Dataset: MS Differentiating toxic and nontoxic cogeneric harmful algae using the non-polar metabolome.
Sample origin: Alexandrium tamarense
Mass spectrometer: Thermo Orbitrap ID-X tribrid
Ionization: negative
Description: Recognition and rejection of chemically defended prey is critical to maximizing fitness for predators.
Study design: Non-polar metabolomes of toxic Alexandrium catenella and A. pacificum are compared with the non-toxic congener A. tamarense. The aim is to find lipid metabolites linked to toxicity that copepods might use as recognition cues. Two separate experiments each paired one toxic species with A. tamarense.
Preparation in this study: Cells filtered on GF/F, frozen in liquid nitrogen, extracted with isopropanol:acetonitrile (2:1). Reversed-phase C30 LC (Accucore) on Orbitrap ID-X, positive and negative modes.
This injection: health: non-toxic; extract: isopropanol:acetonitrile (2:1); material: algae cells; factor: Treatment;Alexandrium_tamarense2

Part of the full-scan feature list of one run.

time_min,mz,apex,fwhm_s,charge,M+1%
3.82,851.624,1.2e5,6,-,-
3.84,834.567,4.9e5,7,1,60
3.84,721.500,1.8e5,7,-,-
3.84,784.574,2.6e5,6,1,53
3.84,802.561,1.7e5,8,-,-
3.84,670.499,1.4e5,2,-,-
3.84,784.563,1.2e5,6,1,80
3.85,1519.089,2.5e5,5,1,75
3.85,716.487,2.0e5,5,-,-
3.87,1607.172,7.2e5,7,1,92
3.87,1544.160,1.8e5,4,1,127
3.88,846.529,3.7e5,4,1,54
3.88,695.445,1.5e5,5,1,55
3.89,746.506,5.7e5,4,1,19
3.89,727.516,4.4e5,3,1,48
3.89,899.605,2.4e5,3,1,49
3.89,730.503,1.5e5,4,1,53
3.89,586.480,1.2e5,3,-,-
3.89,820.514,1.2e5,3,-,-
3.90,870.610,7.8e5,5,1,56
3.90,521.459,4.1e5,5,-,-
3.90,1543.085,1.3e5,3,1,103
3.90,523.511,1.3e5,6,-,-
3.90,619.375,1.3e5,4,-,-
3.91,649.468,4.9e5,4,1,42
3.91,551.506,2.9e5,4,1,46
3.91,577.520,1.8e5,18,1,46
3.91,738.532,1.8e5,3,1,63
3.91,717.474,1.6e5,4,-,-
3.91,609.546,1.4e5,10,-,-
3.91,521.495,1.4e5,4,-,-
3.91,566.523,1.2e5,13,-,-
3.91,585.328,1.2e5,4,-,-
3.92,623.562,7.0e5,5,1,43
3.92,635.562,4.7e5,5,1,49
3.92,481.427,4.2e5,7,1,45
3.92,972.627,3.5e5,4,1,71
3.92,671.510,3.0e5,6,1,45
3.92,451.416,2.2e5,5,-,-
3.92,700.477,2.2e5,3,1,44
3.92,875.562,2.0e5,3,1,45
3.92,679.588,2.0e5,8,1,60
3.92,607.530,2.0e5,8,1,35
3.92,736.493,1.8e5,4,1,40
3.92,677.572,1.6e5,4,1,67
3.92,825.531,1.6e5,4,-,-
3.92,439.416,1.5e5,7,1,40
3.92,453.432,1.5e5,4,-,-
3.92,770.579,1.2e5,4,-,-
3.93,649.577,3.7e5,11,1,48
3.93,772.558,3.4e5,5,1,73
3.93,605.551,2.9e5,5,1,39
3.93,1043.561,2.8e5,4,1,61
3.93,669.450,2.8e5,9,-,-
3.93,621.546,2.7e5,10,1,49
3.93,819.451,1.8e5,2,1,58
3.93,859.667,1.7e5,9,-,-
3.93,1276.939,1.5e5,2,1,127
3.93,783.527,1.4e5,3,-,-
3.93,695.620,1.2e5,10,1,46
3.94,1013.514,3.9e5,4,1,70
3.94,638.500,3.4e5,4,1,35
3.94,622.460,2.3e5,4,-,-
3.94,1615.127,2.2e5,4,1,99
3.94,1203.954,2.0e5,3,1,62
3.94,1476.009,1.6e5,2,-,-
3.94,1624.114,1.4e5,4,1,124
3.94,853.562,1.3e5,6,-,-
3.95,1560.027,2.1e5,3,1,100
3.95,231.932,1.6e5,7,-,-
3.95,1123.664,1.4e5,4,1,57
3.95,469.402,1.2e5,2,-,-
3.96,1433.001,3.2e5,3,1,106
3.96,871.558,2.7e5,4,1,66
3.96,674.476,2.0e5,5,-,-
3.96,996.657,7.5e5,3,1,49
3.96,883.519,6.3e5,5,1,64
3.96,1632.071,5.4e5,3,1,114
3.96,745.541,4.3e5,4,1,64
3.96,862.626,3.0e5,4,1,47
3.96,851.508,2.2e5,3,1,36
3.96,1459.017,1.9e5,3,1,65
3.96,750.550,1.7e5,3,1,55
3.97,1040.901,3.6e5,3,1,78
3.97,1567.092,2.0e5,3,1,94
3.97,597.452,1.8e5,6,1,48
3.98,1239.972,2.8e5,3,1,80
3.98,670.453,1.2e5,11,-,-
3.99,651.484,4.1e5,5,1,54
3.99,771.518,3.0e5,4,1,34
3.99,864.546,2.2e5,4,1,52
3.99,772.513,2.1e5,7,1,56
3.99,633.582,1.7e5,6,1,43
3.99,701.519,1.3e5,3,-,-
4.00,909.580,7.4e5,4,1,63
4.00,158.975,7.1e5,4,-,-
4.00,501.396,5.3e5,4,1,31
4.00,383.353,4.6e5,4,1,29
4.00,712.492,3.7e5,4,1,46
4.00,459.409,3.6e5,4,1,37
4.00,717.495,3.6e5,3,1,47
4.00,1066.917,3.0e5,4,1,60
4.00,565.520,2.9e5,11,-,-
4.00,583.414,2.8e5,4,1,40
4.00,724.484,2.7e5,4,-,-
4.00,1079.898,2.1e5,4,1,55
4.00,700.492,2.0e5,4,-,-
4.00,750.552,1.9e5,3,1,50
4.00,807.793,1.8e5,3,1,54
4.00,707.619,1.8e5,10,-,-
4.00,700.516,1.6e5,6,-,-
4.00,786.530,1.5e5,4,-,-
4.00,1409.959,1.5e5,3,1,103
4.00,1107.318,1.4e5,4,-,-
4.00,709.599,1.4e5,12,-,-
4.00,631.567,1.4e5,7,-,-
4.00,535.511,1.2e5,8,1,47
4.01,699.465,5.6e5,4,1,43
4.01,1173.714,5.5e5,5,1,81
4.01,648.453,5.2e5,4,-,-
4.01,790.561,4.8e5,4,1,47
4.01,663.593,4.1e5,14,-,-
4.01,681.473,4.0e5,3,1,46
4.01,1105.914,3.7e5,3,1,66
4.01,1054.917,2.8e5,3,1,71
4.01,655.458,2.6e5,3,-,-
4.01,715.500,2.6e5,5,1,42
4.01,693.604,2.4e5,5,1,58
4.01,679.526,1.7e5,5,1,46
4.01,913.586,1.7e5,4,-,-
4.01,661.577,1.7e5,8,-,-
4.01,651.592,1.6e5,4,-,-
4.01,911.482,1.5e5,4,1,85
4.01,553.483,1.4e5,5,-,-
4.01,735.614,1.4e5,23,1,47
4.01,579.499,1.4e5,11,-,-
4.01,751.646,1.4e5,6,-,-
4.01,817.562,1.2e5,2,-,-
4.02,607.567,7.2e5,5,1,40
4.02,637.577,5.6e5,4,1,55
4.02,835.569,5.0e5,6,1,54
4.02,655.515,4.0e5,4,1,52
4.02,679.588,1.7e5,3,-,-
4.02,698.468,1.4e5,4,-,-
4.02,605.442,1.2e5,4,-,-
4.02,815.641,1.2e5,8,-,-
4.03,668.493,3.4e5,4,-,-
4.03,1080.933,2.3e5,4,1,65
4.03,705.542,2.3e5,7,1,54
4.03,547.511,1.5e5,4,1,57
4.03,889.578,1.4e5,3,-,-
4.04,741.516,6.6e5,5,1,43
4.04,551.542,2.2e5,15,1,53
4.04,710.558,1.3e5,2,-,-
4.05,561.419,1.2e5,4,-,-
4.06,1684.113,2.1e5,4,1,111
4.06,1616.118,1.8e5,6,1,101
4.07,797.516,4.3e5,5,1,26
4.08,1593.112,4.6e5,6,1,98
4.08,1610.018,1.5e5,3,1,100
4.08,1451.017,1.4e5,3,1,86
4.08,798.573,2.7e5,4,1,46
4.08,173.435,2.2e5,13,-,-
4.08,1155.930,1.3e5,2,1,86
4.08,765.483,1.2e5,4,-,-
4.09,521.459,5.4e5,5,1,31
4.09,621.582,5.0e5,8,1,46
4.09,676.487,4.5e5,4,-,-
4.09,651.593,3.5e5,14,1,48
4.09,465.432,3.2e5,5,1,33
4.09,173.436,1.9e5,8,-,-
4.09,691.588,1.7e5,8,-,-
4.09,653.500,1.6e5,7,1,35
4.10,1531.087,2.7e5,3,1,91
4.10,925.620,1.5e5,4,1,77
4.10,591.535,1.5e5,9,-,-
4.10,675.465,1.2e5,3,-,-
4.11,199.805,7.3e5,2,-,-
4.11,971.503,2.7e5,4,1,89
4.11,721.635,2.0e5,21,-,-
4.11,873.537,2.0e5,4,1,81
4.11,637.541,2.0e5,7,1,41
4.11,553.428,1.9e5,4,1,44
4.11,740.547,1.8e5,3,-,-
4.11,201.802,1.7e5,2,-,-
4.11,551.469,1.7e5,4,-,-
4.11,1009.591,1.7e5,4,1,57
4.11,565.483,1.4e5,6,-,-
4.11,882.559,1.3e5,4,-,-
4.12,586.483,7.4e5,2,1,37
4.12,827.547,3.1e5,4,1,69
4.12,495.454,2.7e5,4,1,37
4.12,967.508,2.1e5,7,-,-
4.12,661.468,1.6e5,4,-,-
4.12,1213.903,1.4e5,3,1,94
4.12,995.632,1.4e5,4,-,-
4.12,1445.973,1.4e5,3,1,96
4.12,271.171,1.3e5,3,-,-
4.12,793.656,1.2e5,18,1,59
4.13,721.461,2.6e5,6,1,54
